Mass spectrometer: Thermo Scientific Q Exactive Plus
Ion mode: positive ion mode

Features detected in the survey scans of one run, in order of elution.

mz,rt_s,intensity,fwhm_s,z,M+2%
294.154,98,3.3e6,11,1,2
261.144,98,7.0e5,7,1,-
268.104,99,3.4e6,5,1,-
153.066,100,9.7e5,8,-,-
159.149,102,3.2e6,7,1,-
142.123,102,4.7e5,7,-,-
253.093,103,9.1e5,10,1,-
146.081,103,4.4e5,11,-,-
88.076,104,3.8e6,28,-,-
182.067,104,1.9e6,7,1,-
240.181,104,6.3e5,19,1,-
184.060,105,9.8e5,8,1,-
203.139,105,6.6e5,9,1,-
215.139,105,8.9e5,7,1,-
140.034,105,4.9e5,7,-,-
196.154,109,3.4e6,9,1,-
168.123,110,1.4e6,6,1,-
180.088,110,5.1e5,7,1,-
210.134,112,6.4e5,6,1,-
153.041,114,1.5e6,8,1,-
434.189,114,8.3e5,6,1,8
254.160,114,6.4e5,18,1,-
114.091,117,4.1e6,32,-,-
88.077,119,6.8e5,3,-,-
213.087,119,4.5e5,9,-,-
224.078,122,6.2e5,6,1,-
89.079,124,2.6e6,8,1,-
101.060,126,3.8e6,8,-,-
245.161,127,1.0e6,7,1,-
217.155,139,1.0e6,7,1,-
173.129,140,2.3e6,9,1,-
89.060,144,2.9e6,28,-,-
167.056,146,1.5e6,11,-,-
100.072,146,5.3e5,7,-,-
182.985,147,4.4e5,166,-,-
98.512,149,2.7e6,480,-,-
89.060,149,3.1e6,4,-,-
279.101,149,9.7e5,7,1,4
166.079,149,4.3e5,7,-,-
173.165,150,8.0e5,9,1,-
113.964,151,1.5e6,149,-,-
216.142,152,5.0e5,33,-,-
145.134,155,8.3e5,21,1,-
158.961,156,9.2e5,209,-,-
162.998,156,4.5e5,324,-,-
118.086,157,3.2e6,38,-,-
199.144,157,1.9e6,10,1,-
127.050,158,3.2e6,10,1,-
91.054,159,7.9e5,15,-,-
139.982,159,5.3e5,214,-,-
244.118,160,5.6e5,8,1,-
118.086,162,3.4e6,17,-,-
131.049,162,2.0e6,9,1,-
107.049,162,1.3e6,13,1,-
149.060,162,1.2e6,9,1,-
91.054,162,9.6e5,5,1,-
167.084,162,6.4e5,9,-,-
331.165,162,5.1e5,5,1,-
328.139,163,5.6e5,15,1,-
219.134,166,6.6e5,9,1,-
254.160,171,1.4e6,10,1,-
191.091,171,7.7e5,11,1,-
246.145,176,4.7e5,7,1,-
204.087,179,3.7e6,11,1,1
186.076,179,4.5e5,12,1,-
134.045,180,9.5e5,9,1,-
203.139,180,1.0e6,8,1,-
118.086,187,2.7e6,39,-,-
205.097,192,8.3e5,80,-,-
227.103,192,6.4e5,9,1,-
233.150,192,6.2e5,7,1,-
219.134,193,5.6e5,7,1,-
143.118,194,4.7e5,8,1,-
158.081,196,5.8e5,34,-,-
200.092,196,5.3e5,9,1,-
188.071,199,5.2e5,73,-,-
89.060,199,2.8e6,6,-,-
88.076,200,2.3e6,29,-,-
247.129,201,3.2e6,8,1,1
261.145,203,1.3e6,8,1,-
212.149,204,8.0e5,10,1,-
89.060,204,2.7e6,5,-,-
254.160,211,3.3e6,8,1,1
209.102,211,1.3e6,8,1,-
203.139,219,9.6e5,6,1,-
91.039,219,5.6e5,13,-,-
88.076,219,2.4e6,4,-,-
89.060,221,2.3e6,6,-,-
189.123,221,2.4e6,6,1,-
233.150,222,5.7e5,6,1,-
89.060,224,2.1e6,3,-,-
88.076,224,2.4e6,3,-,-
118.086,225,2.8e6,12,-,-
229.155,227,9.3e5,8,1,-
247.111,227,6.2e5,19,-,-
247.129,230,2.2e6,6,1,-
118.086,231,2.7e6,30,-,-
88.076,232,2.5e6,14,-,-
89.060,232,2.2e6,12,-,-
162.055,234,1.2e6,5,1,-
